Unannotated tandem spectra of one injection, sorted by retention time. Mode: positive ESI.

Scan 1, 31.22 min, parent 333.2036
(333.203 1.00);(184.077 0.26);(313.268 0.25);(309.374 0.22);(91.053 0.20);(277.168 0.20);(210.109 0.20);(241.106 0.19);(276.705 0.19);(266.933 0.18);(181.030 0.17);(286.096 0.17);(214.946 0.17);(239.238 0.17);(268.052 0.17);(180.960 0.16);(295.187 0.16);(129.083 0.15);(191.006 0.15);(260.920 0.15);(213.089 0.15);(234.905 0.15);(267.772 0.15);(307.177 0.15);(322.307 0.15);(235.100 0.14);(276.910 0.14);(277.145 0.14);(295.231 0.14);(313.199 0.14);(215.024 0.14);(256.900 0.14);(290.896 0.14);(317.210 0.14);(123.012 0.13);(294.924 0.13)

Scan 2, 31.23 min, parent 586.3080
(518.326 1.00);(584.552 0.61);(313.273 0.51);(430.032 0.45);(248.115 0.42);(146.982 0.41);(186.149 0.40);(498.724 0.39);(374.173 0.38);(308.374 0.37);(547.592 0.36);(104.106 0.36);(203.012 0.36);(267.138 0.36);(342.709 0.36);(540.272 0.36);(160.126 0.35);(314.273 0.35);(191.188 0.34);(452.279 0.34);(455.220 0.34);(158.086 0.34);(264.900 0.34);(241.082 0.33);(331.259 0.33);(393.235 0.33);(563.483 0.33);(157.924 0.32);(347.182 0.32);(427.758 0.32);(520.150 0.32);(184.091 0.32);(536.423 0.31);(369.143 0.30);(535.645 0.30);(543.267 0.30)

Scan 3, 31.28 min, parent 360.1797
(360.183 1.00);(239.940 0.38);(247.132 0.35);(240.940 0.33);(159.837 0.32);(279.963 0.32);(91.053 0.31);(339.894 0.31);(340.107 0.30);(341.167 0.29);(343.175 0.29);(98.979 0.28);(338.908 0.28);(191.025 0.27);(268.173 0.27);(277.691 0.27);(285.145 0.27);(331.169 0.27);(212.920 0.26);(331.654 0.26);(202.964 0.26);(306.146 0.26);(276.037 0.25);(339.692 0.25);(340.242 0.25);(199.111 0.25);(259.964 0.24);(312.383 0.24);(339.234 0.24);(177.029 0.24);(169.115 0.23);(180.958 0.23);(284.863 0.23);(296.155 0.23);(326.228 0.23);(280.036 0.22)

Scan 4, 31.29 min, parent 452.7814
(313.273 1.00);(452.779 0.84);(335.188 0.82);(444.281 0.63);(184.072 0.58);(317.178 0.52);(240.100 0.43);(265.074 0.37);(192.968 0.36);(254.112 0.34);(353.197 0.34);(167.019 0.34);(336.222 0.33);(443.654 0.33);(421.161 0.33);(95.090 0.31);(211.062 0.31);(315.205 0.31);(445.764 0.31);(298.143 0.30);(444.765 0.30);(226.915 0.30);(375.656 0.30);(443.780 0.30);(274.084 0.29);(347.208 0.29);(405.160 0.29);(447.289 0.29);(132.907 0.28);(184.018 0.28);(313.214 0.28);(334.029 0.28);(351.229 0.28);(413.259 0.28);(432.783 0.28);(441.457 0.28)

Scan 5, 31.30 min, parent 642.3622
(188.095 1.00);(184.077 0.70);(339.286 0.50);(572.794 0.45);(417.312 0.42);(518.323 0.41);(639.383 0.41);(640.279 0.41);(364.127 0.40);(112.040 0.39);(624.352 0.39);(509.167 0.38);(174.906 0.36);(512.773 0.36);(180.998 0.36);(506.554 0.35);(292.164 0.34);(563.772 0.34);(521.802 0.34);(105.074 0.33);(434.867 0.32);(580.306 0.32);(122.059 0.31);(333.162 0.31);(392.285 0.31);(455.126 0.31);(640.309 0.31);(313.139 0.30);(400.705 0.30);(114.032 0.29);(293.045 0.29);(308.290 0.29);(568.091 0.29);(601.228 0.29);(154.941 0.29);(206.098 0.29)

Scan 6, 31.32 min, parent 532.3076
(347.174 1.00);(532.302 0.79);(348.172 0.50);(524.309 0.41);(530.257 0.37);(521.839 0.33);(523.298 0.32);(266.255 0.32);(338.667 0.32);(132.086 0.31);(340.250 0.31);(217.124 0.30);(494.368 0.30);(471.488 0.30);(114.064 0.29);(510.708 0.29);(311.064 0.28);(461.721 0.28);(157.971 0.28);(228.055 0.28);(317.217 0.28);(436.133 0.28);(257.022 0.27);(347.660 0.27);(261.215 0.27);(266.144 0.26);(217.147 0.25);(369.154 0.25);(511.009 0.25);(491.118 0.24);(520.549 0.24);(219.047 0.24);(293.059 0.24);(351.107 0.24);(506.818 0.24);(512.269 0.24)

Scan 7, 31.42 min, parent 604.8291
(537.308 1.00);(579.133 0.33);(538.304 0.29);(576.146 0.29);(347.170 0.28);(347.683 0.25);(391.254 0.25);(396.848 0.25);(597.562 0.25);(341.307 0.24);(512.093 0.24);(560.279 0.24);(443.721 0.24);(449.775 0.24);(541.582 0.24);(219.045 0.23);(267.210 0.23);(275.037 0.23);(555.833 0.23);(442.750 0.22);(559.299 0.22);(157.125 0.21);(515.059 0.21);(297.042 0.21);(362.952 0.21);(560.156 0.21);(539.311 0.20);(165.990 0.20);(255.134 0.20);(379.203 0.20);(181.148 0.20);(285.092 0.20);(228.055 0.19);(426.324 0.19);(443.357 0.19);(464.004 0.19)

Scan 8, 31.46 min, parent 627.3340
(627.333 1.00);(466.287 0.36);(465.273 0.35);(294.866 0.29);(211.114 0.25);(307.683 0.23);(610.702 0.22);(604.261 0.22);(95.087 0.21);(108.072 0.21);(301.101 0.21);(457.259 0.21);(316.164 0.21);(522.811 0.21);(283.020 0.20);(123.122 0.20);(134.139 0.20);(490.277 0.20);(585.791 0.19);(505.704 0.19);(581.726 0.19);(194.158 0.18);(625.340 0.18);(295.224 0.17);(583.843 0.17);(411.821 0.16);(487.739 0.16);(518.803 0.16);(278.863 0.16);(406.250 0.16);(283.150 0.15);(467.278 0.15);(562.823 0.15);(325.152 0.15);(477.241 0.15);(460.190 0.14)

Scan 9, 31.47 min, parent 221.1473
(189.142 1.00);(197.029 0.98);(199.030 0.91);(145.993 0.82);(135.037 0.81);(201.112 0.81);(147.066 0.79);(173.015 0.79);(174.026 0.79);(205.958 0.79);(132.006 0.76);(169.017 0.75);(135.055 0.73);(136.044 0.73);(176.058 0.73);(180.942 0.73);(121.103 0.67);(170.967 0.67);(191.934 0.67);(195.074 0.67);(140.995 0.66);(188.023 0.66);(159.018 0.63);(178.914 0.61);(182.997 0.61);(153.025 0.60);(151.067 0.55);(152.017 0.55);(134.070 0.54);(216.974 0.52);(219.153 0.52);(165.023 0.51)

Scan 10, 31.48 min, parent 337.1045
(337.105 1.00);(335.216 0.18);(167.001 0.11);(308.900 0.09);(294.920 0.09);(165.046 0.08);(258.897 0.08);(300.114 0.07);(155.038 0.07);(247.201 0.07);(151.115 0.06);(312.949 0.06);(327.883 0.06);(213.990 0.06);(244.174 0.06);(221.157 0.06);(290.911 0.06);(200.073 0.05);(112.994 0.05);(121.065 0.05);(147.000 0.05);(157.976 0.05);(281.109 0.05);(245.048 0.05);(123.078 0.05);(180.928 0.05);(215.994 0.05);(179.972 0.05);(199.974 0.05);(207.867 0.05);(325.891 0.05);(121.026 0.05);(250.143 0.05);(285.182 0.05);(317.175 0.05);(121.087 0.05)

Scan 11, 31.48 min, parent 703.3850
(703.383 1.00);(423.393 0.37);(541.338 0.35);(425.372 0.35);(683.931 0.35);(491.458 0.33);(501.264 0.33);(444.266 0.32);(125.017 0.31);(554.816 0.30);(339.179 0.29);(602.834 0.28);(615.706 0.28);(700.391 0.28);(542.327 0.27);(644.628 0.27);(473.940 0.26);(667.378 0.26);(195.002 0.26);(279.046 0.26);(698.373 0.26);(609.233 0.25);(661.103 0.25);(170.988 0.24);(278.146 0.24);(285.118 0.24);(679.885 0.24);(290.127 0.23);(331.176 0.23);(671.659 0.23);(616.318 0.22);(197.090 0.22);(438.258 0.22);(489.080 0.22);(654.645 0.22);(680.305 0.22)

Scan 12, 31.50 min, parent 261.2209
(205.100 1.00);(174.074 0.84);(187.093 0.81);(212.918 0.78);(261.219 0.78);(136.934 0.75);(185.127 0.75);(250.933 0.74);(222.102 0.69);(225.255 0.66);(251.072 0.66);(217.936 0.63);(118.062 0.62);(248.137 0.60);(121.098 0.59);(193.937 0.59);(139.018 0.57);(198.938 0.57);(132.090 0.56);(223.938 0.56);(211.114 0.54);(251.141 0.53);(116.935 0.51);(180.947 0.51);(189.041 0.50);(216.924 0.50);(255.115 0.50);(84.889 0.49);(147.118 0.49);(256.939 0.49);(219.215 0.47);(239.106 0.47);(133.073 0.46);(236.946 0.44);(200.920 0.43);(240.138 0.43)

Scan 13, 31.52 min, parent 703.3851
(703.386 1.00);(337.099 0.29);(630.751 0.22);(205.009 0.21);(252.119 0.19);(701.278 0.19);(468.827 0.19);(184.072 0.18);(393.354 0.18);(409.138 0.18);(535.241 0.18);(679.595 0.18);(519.692 0.18);(557.128 0.18);(264.259 0.17);(515.945 0.17);(267.203 0.17);(450.159 0.17);(277.142 0.16);(399.210 0.16);(480.671 0.16);(160.041 0.16);(683.188 0.15);(379.053 0.15);(425.253 0.15);(440.343 0.15);(699.388 0.15);(224.128 0.15);(311.073 0.14);(379.235 0.14);(262.236 0.14);(675.045 0.14);(261.187 0.14);(541.353 0.14);(264.175 0.13);(657.773 0.13)

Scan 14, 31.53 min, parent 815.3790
(815.380 1.00);(184.070 0.87);(359.022 0.61);(377.024 0.37);(813.689 0.35);(361.037 0.32);(337.106 0.29);(378.033 0.27);(713.444 0.26);(296.110 0.24);(360.174 0.24);(170.064 0.23);(364.651 0.23);(662.372 0.23);(191.174 0.23);(203.182 0.23);(312.914 0.23);(185.076 0.22);(790.837 0.22);(701.309 0.21);(602.238 0.20);(707.946 0.20);(235.027 0.20);(717.344 0.20);(735.171 0.20);(648.760 0.19);(786.820 0.19);(577.264 0.19);(315.032 0.18);(601.546 0.18);(693.693 0.18);(737.389 0.18);(470.146 0.18);(357.298 0.17);(377.050 0.17);(502.275 0.17)

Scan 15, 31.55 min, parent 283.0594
(283.061 1.00);(114.960 0.20);(253.051 0.17);(123.012 0.16);(138.974 0.16);(280.973 0.16);(267.057 0.15);(269.914 0.14);(265.227 0.14);(196.036 0.13);(223.173 0.13);(115.054 0.12);(233.894 0.12);(254.147 0.12);(195.908 0.12);(199.022 0.12);(182.089 0.11);(262.900 0.11);(139.037 0.11);(153.070 0.11);(235.107 0.11);(266.297 0.11);(193.010 0.11);(231.032 0.11);(121.068 0.10);(207.049 0.10);(212.918 0.10);(250.030 0.10);(269.030 0.10);(135.009 0.09);(252.116 0.09);(136.951 0.09);(226.130 0.09);(266.151 0.09);(225.055 0.08)

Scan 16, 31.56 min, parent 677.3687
(357.303 1.00);(677.368 0.81);(337.107 0.43);(439.368 0.42);(360.176 0.37);(475.210 0.36);(530.214 0.33);(542.549 0.32);(399.094 0.31);(526.000 0.30);(173.023 0.28);(338.125 0.28);(538.310 0.28);(365.269 0.28);(369.689 0.27);(325.116 0.26);(339.294 0.26);(515.311 0.25);(469.736 0.24);(171.136 0.23);(345.091 0.23);(581.217 0.23);(519.465 0.22);(549.250 0.22);(590.731 0.22);(556.344 0.22);(577.001 0.22);(260.946 0.21);(546.160 0.21);(675.381 0.21);(333.181 0.21);(455.207 0.21);(498.804 0.21);(525.325 0.21);(331.209 0.20);(610.786 0.20)

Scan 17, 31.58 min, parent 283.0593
(283.056 1.00);(253.051 0.32);(235.879 0.22);(261.920 0.20);(227.080 0.19);(269.047 0.19);(200.118 0.19);(260.911 0.19);(175.934 0.18);(217.150 0.18);(110.975 0.18);(131.045 0.18);(254.922 0.18);(253.903 0.17);(181.017 0.17);(240.949 0.17);(109.102 0.16);(221.160 0.16);(207.047 0.16);(219.168 0.16);(244.933 0.15);(271.158 0.15);(126.968 0.15);(173.015 0.15);(115.988 0.14);(189.043 0.14);(280.989 0.14);(177.073 0.14);(223.099 0.14);(160.991 0.13);(209.128 0.13);(245.895 0.13);(271.922 0.13);(281.196 0.13);(214.057 0.13);(210.943 0.12)

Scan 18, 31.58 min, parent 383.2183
(383.213 1.00);(381.131 0.38);(153.021 0.34);(374.197 0.32);(381.251 0.32);(145.098 0.30);(197.991 0.30);(359.210 0.29);(377.235 0.29);(282.111 0.29);(360.875 0.28);(258.996 0.28);(283.114 0.27);(364.017 0.27);(216.114 0.26);(296.871 0.26);(214.098 0.25);(337.369 0.25);(175.148 0.25);(381.286 0.25);(336.219 0.24);(361.684 0.24);(381.177 0.24);(117.072 0.24);(132.095 0.24);(181.017 0.24);(243.115 0.24);(351.181 0.24);(367.254 0.24);(329.232 0.23);(331.303 0.23);(380.704 0.23);(254.861 0.22);(133.107 0.22);(235.137 0.22);(339.876 0.22)

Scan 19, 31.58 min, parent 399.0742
(399.078 1.00);(337.208 0.90);(362.179 0.62);(313.949 0.49);(335.228 0.48);(160.996 0.47);(266.044 0.46);(296.333 0.45);(396.377 0.45);(179.001 0.44);(189.093 0.44);(215.025 0.44);(223.929 0.44);(233.044 0.44);(229.032 0.43);(71.890 0.40);(275.205 0.40);(284.269 0.40);(263.135 0.39);(179.140 0.38);(293.900 0.38);(330.883 0.38);(365.164 0.38);(381.177 0.38);(342.882 0.38);(374.905 0.38);(332.930 0.37);(112.070 0.36);(353.070 0.36);(390.680 0.36);(312.119 0.35);(355.229 0.35);(203.142 0.34);(293.014 0.34);(319.191 0.34);(149.064 0.33)

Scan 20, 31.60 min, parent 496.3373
(184.075 1.00);(277.217 0.47);(346.179 0.45);(496.338 0.38);(259.208 0.37);(235.073 0.35);(356.201 0.35);(424.195 0.33);(137.062 0.32);(334.180 0.32);(405.261 0.31);(213.002 0.31);(446.525 0.31);(390.841 0.30);(439.129 0.30);(184.102 0.29);(100.093 0.28);(156.030 0.28);(236.152 0.28);(390.928 0.28);(411.771 0.28);(322.146 0.28);(277.003 0.27);(360.180 0.27);(313.277 0.27);(325.066 0.27);(397.221 0.27);(185.096 0.26);(387.130 0.26);(494.346 0.26);(280.916 0.25);(339.044 0.25);(401.175 0.25);(414.121 0.25);(482.081 0.25);(494.832 0.25)

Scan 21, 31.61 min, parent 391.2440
(391.246 1.00);(360.180 0.35);(137.058 0.29);(366.355 0.27);(221.024 0.21);(345.864 0.21);(102.127 0.20);(326.128 0.20);(139.007 0.20);(233.147 0.20);(331.184 0.19);(389.236 0.19);(312.120 0.19);(333.131 0.19);(257.188 0.18);(270.147 0.18);(291.125 0.18);(337.303 0.18);(332.332 0.18);(343.029 0.18);(155.003 0.17);(337.234 0.17);(131.089 0.17);(251.166 0.17);(275.080 0.17);(371.168 0.17);(155.095 0.17);(248.008 0.17);(187.093 0.16);(369.178 0.16);(327.182 0.15);(179.005 0.15);(252.960 0.15);(255.128 0.15);(296.110 0.15);(353.915 0.15)

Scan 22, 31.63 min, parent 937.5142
(937.521 1.00);(331.106 0.58);(333.170 0.48);(351.183 0.42);(439.364 0.38);(170.064 0.34);(351.230 0.33);(854.234 0.32);(488.235 0.31);(500.801 0.30);(627.350 0.28);(649.364 0.27);(533.214 0.27);(219.130 0.26);(394.894 0.25);(458.374 0.25);(465.285 0.25);(655.455 0.25);(844.328 0.25);(271.083 0.24);(641.174 0.24);(646.640 0.24);(698.689 0.24);(904.725 0.24);(453.995 0.24);(190.122 0.23);(848.529 0.23);(352.196 0.23);(391.210 0.23);(267.064 0.22);(310.201 0.22);(109.031 0.22);(169.052 0.22);(254.148 0.22);(245.054 0.21);(302.905 0.21)

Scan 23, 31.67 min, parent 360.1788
(360.179 1.00);(147.030 0.34);(305.743 0.24);(161.087 0.22);(113.922 0.21);(351.700 0.21);(324.009 0.20);(159.006 0.19);(184.026 0.19);(295.123 0.19);(330.222 0.19);(91.052 0.19);(157.105 0.19);(355.203 0.19);(228.061 0.18);(294.061 0.18);(330.095 0.18);(340.082 0.18);(300.192 0.18);(322.650 0.18);(332.136 0.18);(353.074 0.18);(111.019 0.18);(279.156 0.17);(349.213 0.17);(177.007 0.17);(275.020 0.17);(131.011 0.16);(200.039 0.16);(347.186 0.16);(149.008 0.16);(293.048 0.16);(342.197 0.16);(358.197 0.16);(191.029 0.16);(212.086 0.16)

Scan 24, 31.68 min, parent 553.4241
(553.427 1.00);(277.221 0.47);(356.235 0.43);(403.242 0.41);(411.196 0.40);(332.981 0.39);(171.125 0.39);(439.146 0.39);(343.863 0.38);(384.341 0.38);(404.181 0.37);(404.677 0.37);(183.115 0.37);(483.282 0.37);(160.116 0.35);(497.650 0.35);(187.150 0.34);(254.211 0.34);(148.000 0.33);(391.054 0.33);(405.854 0.33);(443.286 0.33);(368.158 0.33);(534.110 0.32);(545.798 0.31);(249.184 0.31);(315.167 0.31);(461.287 0.31);(471.139 0.31);(139.126 0.30);(299.089 0.30);(184.075 0.29);(257.118 0.29);(337.106 0.29);(414.259 0.29);(159.116 0.29)

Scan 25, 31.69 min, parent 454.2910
(313.272 1.00);(333.168 0.81);(314.275 0.73);(454.289 0.46);(131.084 0.26);(383.204 0.26);(282.281 0.25);(407.212 0.24);(451.198 0.24);(452.197 0.21);(436.279 0.20);(318.167 0.19);(322.650 0.18);(138.062 0.18);(172.973 0.18);(393.253 0.18);(258.115 0.17);(282.171 0.17);(275.122 0.17);(155.182 0.16);(208.137 0.16);(286.147 0.16);(141.094 0.16);(240.095 0.16);(308.895 0.16);(228.981 0.16);(337.205 0.16);(411.019 0.16);(170.996 0.15);(209.102 0.15);(225.189 0.15);(313.171 0.15);(315.855 0.15);(334.180 0.15);(315.283 0.15);(373.178 0.15)

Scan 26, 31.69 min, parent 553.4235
(553.425 1.00);(171.118 0.34);(472.694 0.32);(445.118 0.29);(387.773 0.28);(457.838 0.27);(184.069 0.26);(229.032 0.26);(250.990 0.26);(538.513 0.24);(425.212 0.24);(445.324 0.24);(173.130 0.23);(466.866 0.23);(109.104 0.23);(311.056 0.23);(433.185 0.23);(143.086 0.23);(379.262 0.23);(455.708 0.22);(137.130 0.22);(199.160 0.22);(373.230 0.22);(135.113 0.21);(263.187 0.21);(395.317 0.21);(404.749 0.21);(407.302 0.21);(187.150 0.21);(295.198 0.21);(321.059 0.21);(383.297 0.21);(293.055 0.20);(324.199 0.20);(377.247 0.20);(287.191 0.20)

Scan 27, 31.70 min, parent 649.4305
(337.105 1.00);(338.108 0.28);(333.172 0.12);(649.434 0.10);(373.225 0.09);(315.160 0.09);(355.213 0.09);(631.424 0.08);(356.222 0.07);(374.222 0.06);(392.241 0.06);(391.235 0.06);(506.276 0.05);(647.890 0.05);(189.191 0.05);(570.821 0.05);(333.211 0.05);(337.193 0.05);(371.202 0.05);(426.813 0.05);(482.234 0.05);(352.190 0.05);(227.260 0.05);(373.267 0.05);(577.795 0.05);(582.768 0.05);(543.417 0.05);(488.715 0.04);(263.226 0.04);(335.209 0.04);(434.134 0.04);(118.972 0.04);(314.165 0.04);(357.174 0.04);(163.026 0.04);(331.144 0.04)

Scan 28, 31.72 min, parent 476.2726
(476.277 1.00);(415.220 0.37);(433.236 0.31);(439.362 0.17);(398.733 0.15);(293.154 0.15);(239.100 0.14);(393.208 0.14);(432.738 0.14);(215.188 0.14);(394.183 0.13);(434.230 0.13);(434.299 0.13);(107.084 0.12);(262.913 0.12);(432.904 0.12);(120.965 0.11);(421.341 0.11);(216.143 0.11);(405.149 0.11);(160.192 0.11);(205.196 0.11);(241.892 0.11);(261.075 0.11);(275.129 0.11);(398.256 0.11);(399.253 0.11);(411.012 0.11);(362.217 0.11);(391.251 0.11);(414.360 0.11);(176.858 0.10);(313.283 0.10);(322.143 0.10);(353.283 0.10);(347.116 0.10)

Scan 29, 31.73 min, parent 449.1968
(355.212 1.00);(405.153 0.82);(444.660 0.77);(136.933 0.71);(303.951 0.71);(317.118 0.71);(243.211 0.70);(204.110 0.69);(383.215 0.69);(351.192 0.68);(364.192 0.66);(169.056 0.65);(173.020 0.65);(295.208 0.65);(303.054 0.65);(199.148 0.64);(280.939 0.64);(334.125 0.64);(431.180 0.64);(123.118 0.62);(276.100 0.62);(278.222 0.62);(347.234 0.62);(398.769 0.62);(449.197 0.62);(184.077 0.61);(307.195 0.61);(333.171 0.61);(298.979 0.60);(398.840 0.60);(280.976 0.58);(305.166 0.58);(395.301 0.58);(426.986 0.58);(264.175 0.57);(342.234 0.57)

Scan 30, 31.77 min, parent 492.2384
(475.134 1.00);(184.072 0.99);(386.989 0.78);(478.741 0.77);(472.733 0.76);(277.221 0.73);(464.762 0.73);(172.921 0.70);(352.330 0.68);(463.755 0.67);(187.207 0.65);(210.975 0.65);(411.208 0.65);(461.821 0.65);(198.954 0.63);(369.254 0.62);(299.199 0.61);(401.177 0.61);(260.217 0.59);(275.142 0.59);(303.244 0.59);(197.982 0.58);(192.955 0.57);(388.207 0.57);(492.244 0.57);(461.761 0.56);(96.100 0.54);(223.914 0.53);(373.066 0.53);(438.221 0.53);(461.714 0.53);(124.999 0.52);(308.147 0.52);(354.881 0.52);(440.990 0.52);(72.069 0.51)

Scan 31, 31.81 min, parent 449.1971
(431.181 1.00);(136.930 0.64);(323.104 0.54);(351.186 0.54);(161.129 0.51);(313.280 0.51);(194.916 0.50);(165.069 0.45);(280.909 0.45);(174.954 0.45);(350.224 0.44);(444.295 0.44);(305.149 0.43);(365.275 0.42);(369.193 0.42);(247.135 0.41);(283.164 0.41);(412.722 0.41);(326.250 0.41);(243.211 0.40);(257.015 0.40);(348.261 0.40);(432.821 0.40);(442.156 0.40);(220.808 0.39);(379.157 0.39);(199.969 0.38);(215.103 0.38);(399.186 0.38);(427.203 0.38);(443.767 0.38);(341.227 0.37);(396.341 0.37);(411.261 0.37);(417.691 0.37);(172.101 0.36)

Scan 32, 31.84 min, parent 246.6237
(185.129 1.00);(212.142 0.82);(221.151 0.81);(210.968 0.68);(136.931 0.67);(154.939 0.56);(210.156 0.54);(168.106 0.52);(236.096 0.50);(196.137 0.48);(131.066 0.47);(176.100 0.45);(178.051 0.45);(160.106 0.44);(209.127 0.44);(194.129 0.42);(205.126 0.42);(233.110 0.42);(203.140 0.42);(214.150 0.42);(171.014 0.41);(190.966 0.38);(215.124 0.38);(193.962 0.36);(245.060 0.35);(217.074 0.35);(165.031 0.34);(224.009 0.34);(105.078 0.33);(175.119 0.33);(227.079 0.32);(211.961 0.31);(214.063 0.31);(226.085 0.31);(222.128 0.30)

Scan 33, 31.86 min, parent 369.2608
(369.261 1.00);(367.249 0.14);(351.246 0.12);(335.169 0.08);(356.866 0.08);(286.066 0.08);(184.080 0.08);(271.922 0.08);(333.184 0.08);(352.185 0.08);(259.214 0.07);(195.102 0.07);(350.786 0.07);(335.068 0.07);(275.882 0.07);(315.110 0.07);(336.128 0.07);(350.153 0.07);(161.994 0.07);(276.090 0.07);(350.887 0.07);(290.849 0.07);(282.037 0.06);(285.105 0.06);(335.209 0.06);(308.864 0.06);(243.088 0.06);(256.964 0.06);(95.088 0.06);(175.148 0.06);(252.776 0.06);(246.045 0.06);(324.088 0.06)

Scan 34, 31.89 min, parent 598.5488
(598.552 1.00);(200.166 0.71);(201.167 0.22);(513.271 0.14);(181.148 0.14);(283.060 0.13);(448.270 0.12);(225.781 0.12);(330.086 0.12);(497.333 0.12);(240.123 0.11);(295.939 0.11);(223.170 0.11);(473.265 0.11);(493.828 0.11);(383.375 0.11);(507.257 0.11);(98.061 0.11);(497.370 0.11);(188.835 0.11);(297.896 0.11);(382.369 0.10);(435.950 0.10);(447.761 0.10);(384.374 0.10);(440.192 0.10);(319.233 0.10);(373.408 0.10);(373.220 0.10);(450.728 0.10);(451.785 0.10);(431.196 0.09);(532.534 0.09);(557.283 0.09);(217.191 0.09);(327.707 0.09)

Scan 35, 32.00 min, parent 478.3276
(476.277 1.00);(434.233 0.91);(433.234 0.69);(205.188 0.51);(341.131 0.51);(476.724 0.45);(441.825 0.43);(478.333 0.43);(467.730 0.42);(313.271 0.41);(411.004 0.40);(291.195 0.39);(193.004 0.38);(195.004 0.36);(287.086 0.36);(424.715 0.36);(163.148 0.35);(304.256 0.35);(468.786 0.34);(229.140 0.34);(201.180 0.33);(329.679 0.33);(356.839 0.33);(449.205 0.32);(353.260 0.32);(357.253 0.32);(239.239 0.31);(463.006 0.31);(142.983 0.30);(267.132 0.30);(392.994 0.30);(460.207 0.30);(474.876 0.30);(98.985 0.29);(202.984 0.29);(412.710 0.29)

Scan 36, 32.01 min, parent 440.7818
(440.782 1.00);(293.178 0.40);(430.263 0.36);(189.161 0.35);(185.996 0.30);(217.156 0.30);(430.667 0.29);(187.164 0.28);(226.091 0.27);(437.244 0.27);(162.937 0.25);(269.076 0.25);(206.013 0.25);(151.145 0.25);(428.837 0.24);(395.360 0.24);(413.090 0.24);(101.988 0.23);(175.112 0.23);(401.075 0.23);(159.113 0.23);(275.201 0.23);(390.082 0.23);(435.668 0.23);(439.281 0.23);(387.224 0.22);(438.266 0.22);(179.108 0.22);(268.150 0.22);(333.170 0.22);(240.098 0.21);(312.186 0.21);(386.090 0.21)

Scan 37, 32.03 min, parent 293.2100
(293.213 1.00);(184.075 0.31);(175.119 0.21);(172.030 0.20);(121.105 0.19);(252.966 0.18);(132.019 0.18);(131.086 0.16);(135.079 0.16);(141.085 0.16);(154.950 0.16);(214.940 0.15);(236.086 0.15);(269.089 0.15);(146.971 0.15);(187.112 0.15);(223.099 0.15);(133.068 0.15);(171.105 0.15);(240.245 0.15);(105.074 0.14);(112.992 0.14);(177.125 0.14);(196.979 0.14);(226.014 0.14);(229.194 0.14);(239.238 0.13);(264.971 0.13);(267.997 0.13);(270.255 0.13);(287.943 0.13);(291.161 0.13);(118.919 0.13);(194.907 0.13);(96.051 0.13);(130.027 0.13)

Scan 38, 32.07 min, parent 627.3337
(627.332 1.00);(465.278 0.17);(203.056 0.10);(478.326 0.10);(104.110 0.10);(333.206 0.10);(317.210 0.09);(333.168 0.09);(497.352 0.08);(515.307 0.08);(522.302 0.07);(50.036 0.07);(450.736 0.07);(414.736 0.07);(497.778 0.06);(511.256 0.06);(117.089 0.06);(624.502 0.06);(312.105 0.06);(447.267 0.06);(520.331 0.06);(557.921 0.06);(316.169 0.06);(434.692 0.06);(515.808 0.06);(548.844 0.06);(313.174 0.06);(318.211 0.06);(451.788 0.06);(486.303 0.05);(558.245 0.05);(576.775 0.05);(299.322 0.05);(360.179 0.05);(379.227 0.05);(394.004 0.05)

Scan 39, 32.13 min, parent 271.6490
(184.079 1.00);(148.101 0.79);(216.055 0.77);(228.082 0.70);(158.937 0.64);(218.071 0.64);(221.128 0.64);(233.186 0.64);(216.105 0.63);(228.972 0.63);(138.964 0.62);(153.070 0.58);(202.041 0.58);(225.106 0.56);(198.999 0.54);(110.971 0.53);(184.947 0.52);(239.235 0.51);(240.095 0.51);(96.080 0.49);(179.980 0.49);(257.136 0.49);(235.222 0.48);(224.110 0.44);(227.079 0.43);(270.137 0.43);(204.062 0.42);(266.943 0.41);(194.966 0.40);(232.928 0.40);(267.271 0.40);(162.950 0.38)

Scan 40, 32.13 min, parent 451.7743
(451.774 1.00);(277.158 0.85);(351.177 0.67);(425.724 0.66);(398.871 0.55);(436.289 0.55);(434.224 0.53);(131.073 0.46);(299.749 0.46);(430.869 0.45);(432.794 0.45);(172.020 0.44);(313.279 0.44);(433.292 0.44);(232.127 0.42);(318.870 0.42);(400.331 0.42);(431.196 0.42);(268.149 0.41);(161.137 0.40);(424.718 0.40);(443.109 0.40);(311.185 0.39);(371.742 0.39);(445.243 0.39);(424.773 0.38);(193.134 0.37);(369.716 0.37);(425.230 0.37);(443.076 0.37);(131.025 0.37);(367.185 0.37);(124.990 0.35);(372.241 0.35);(414.153 0.35);(450.240 0.35)

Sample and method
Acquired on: maXis
Study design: Mass spectrometry of mouse samples from a maternal immune stimulation model of autism. Samples cover feces, intestine, cecum, brain and serum, plus plant feed and control runs.
Material: plant feed
Run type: medium control
Dose: 10 mg per 100 uL
Study: Autism MIA mouse model 20140808
